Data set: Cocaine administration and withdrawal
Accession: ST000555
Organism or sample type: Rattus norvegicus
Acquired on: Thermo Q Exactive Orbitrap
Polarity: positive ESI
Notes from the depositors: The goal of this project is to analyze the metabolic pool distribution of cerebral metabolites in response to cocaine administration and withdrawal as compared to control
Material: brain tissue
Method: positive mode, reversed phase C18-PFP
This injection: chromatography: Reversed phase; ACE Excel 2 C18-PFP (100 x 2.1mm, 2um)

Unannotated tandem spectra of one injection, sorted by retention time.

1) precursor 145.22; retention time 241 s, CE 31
(85.12,100)
(86.10,6)
(99.09,3)
(103.12,5)
(127.08,48)

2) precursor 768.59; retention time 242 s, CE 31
(399.26,8)
(521.52,51)
(525.28,6)
(555.38,13)
(574.74,30)
(575.44,7)
(577.88,26)
(578.57,15)
(579.24,11)
(622.95,9)
(630.96,6)
(631.63,100)
(683.37,5)
(707.27,33)
(708.33,8)
(718.51,9)
(724.59,22)
(756.71,12)

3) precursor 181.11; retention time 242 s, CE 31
(132.35,4)
(133.16,62)
(134.15,100)
(135.10,22)
(149.04,15)
(161.97,5)
(163.09,5)

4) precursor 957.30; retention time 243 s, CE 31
(537.93,43)
(637.00,61)
(824.61,38)
(858.86,49)
(882.55,44)
(887.97,65)
(888.71,100)
(907.22,90)
(911.28,38)
(912.23,43)
(914.01,61)
(917.21,64)
(923.57,47)
(928.37,50)
(937.41,47)
(938.34,43)
(939.59,40)
(941.27,51)

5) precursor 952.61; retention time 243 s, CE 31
(538.17,68)
(541.33,8)
(627.95,20)
(628.57,12)
(637.14,100)
(638.14,9)
(693.71,37)
(725.44,18)
(734.41,8)
(791.01,47)
(791.93,8)
(890.15,28)
(898.38,22)
(907.12,31)
(907.82,27)
(912.35,15)
(913.37,8)
(929.80,9)

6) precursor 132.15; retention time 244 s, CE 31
(86.11,100)

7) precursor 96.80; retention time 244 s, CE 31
(55.10,70)
(68.11,7)
(69.04,73)
(79.12,100)

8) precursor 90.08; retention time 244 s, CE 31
(60.90,17)
(62.00,82)
(72.05,100)
(73.15,9)

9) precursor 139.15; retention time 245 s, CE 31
(69.05,100)
(83.14,10)
(95.09,6)
(97.10,4)
(121.11,24)
(139.19,5)

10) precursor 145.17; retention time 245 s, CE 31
(85.12,100)
(86.19,6)
(99.08,4)
(103.13,5)
(127.06,51)

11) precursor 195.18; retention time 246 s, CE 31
(133.10,5)
(134.18,100)
(135.09,19)

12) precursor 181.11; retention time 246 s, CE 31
(132.32,5)
(133.15,63)
(134.14,100)
(135.13,22)
(149.00,19)
(162.03,4)
(163.07,5)

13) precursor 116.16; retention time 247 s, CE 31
(70.10,100)
(84.07,7)

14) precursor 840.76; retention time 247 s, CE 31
(489.61,5)
(538.08,100)
(561.88,5)
(579.13,22)
(624.38,12)
(628.10,27)
(637.01,92)
(670.41,6)
(689.36,7)
(690.26,9)
(693.64,25)
(707.27,46)
(708.28,9)
(723.43,13)
(739.38,6)
(753.27,13)
(763.12,5)
(828.90,32)

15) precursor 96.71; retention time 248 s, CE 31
(55.20,32)
(57.05,8)
(68.10,21)
(69.15,100)
(79.06,49)
(80.10,4)
(82.30,9)
(96.98,16)

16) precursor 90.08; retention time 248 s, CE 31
(61.32,54)
(62.13,42)
(72.04,100)
(73.16,8)
(90.14,5)

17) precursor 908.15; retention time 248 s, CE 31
(537.97,40)
(579.08,12)
(606.12,16)
(636.96,22)
(707.35,23)
(738.38,34)
(755.91,17)
(794.94,28)
(833.26,11)
(834.56,58)
(839.03,25)
(840.36,100)
(841.20,15)
(855.07,17)
(862.68,10)
(863.60,11)
(890.29,18)
(892.17,13)

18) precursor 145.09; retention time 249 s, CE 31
(85.10,100)
(86.16,6)
(99.13,4)
(103.09,5)
(127.06,52)

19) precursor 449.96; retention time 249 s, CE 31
(438.27,100)

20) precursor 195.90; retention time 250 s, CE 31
(134.17,8)
(135.19,7)
(137.09,4)
(151.03,4)
(154.14,7)
(163.87,100)
(177.08,11)
(178.03,10)
(179.05,3)

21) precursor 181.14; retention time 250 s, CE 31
(132.31,5)
(133.14,60)
(134.14,100)
(135.14,24)
(148.98,18)
(162.05,4)
(163.02,4)

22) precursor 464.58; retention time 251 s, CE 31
(453.04,100)

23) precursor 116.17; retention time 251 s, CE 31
(70.11,100)
(84.08,9)

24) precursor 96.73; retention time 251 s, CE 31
(55.14,100)
(68.09,5)
(69.16,93)
(79.10,79)
(81.22,12)

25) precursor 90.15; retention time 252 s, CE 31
(58.27,3)
(60.90,20)
(61.93,100)
(72.03,96)
(73.06,7)

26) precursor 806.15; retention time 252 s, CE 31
(512.33,3)
(574.86,5)
(577.93,12)
(578.95,4)
(631.46,15)
(634.34,8)
(635.06,3)
(691.45,4)
(707.39,7)
(724.55,14)
(744.91,7)
(752.77,4)
(756.42,6)
(761.68,6)
(762.32,100)
(763.67,4)
(793.58,3)

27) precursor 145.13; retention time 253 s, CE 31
(85.10,100)
(86.10,6)
(99.14,4)
(103.07,5)
(127.04,52)

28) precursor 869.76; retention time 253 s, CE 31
(523.45,13)
(582.20,11)
(632.07,9)
(679.35,7)
(722.03,6)
(740.26,25)
(741.29,9)
(762.51,16)
(766.90,100)
(778.53,9)
(791.59,13)
(824.35,14)
(831.43,7)
(836.71,17)
(840.56,8)
(842.53,15)
(855.54,9)
(857.00,11)

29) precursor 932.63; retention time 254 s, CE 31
(537.81,9)
(538.50,6)
(636.97,34)
(660.62,3)
(707.18,12)
(738.60,50)
(739.60,4)
(795.02,11)
(858.92,45)
(864.61,100)
(865.65,5)

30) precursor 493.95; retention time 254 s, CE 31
(335.13,3)
(482.35,100)
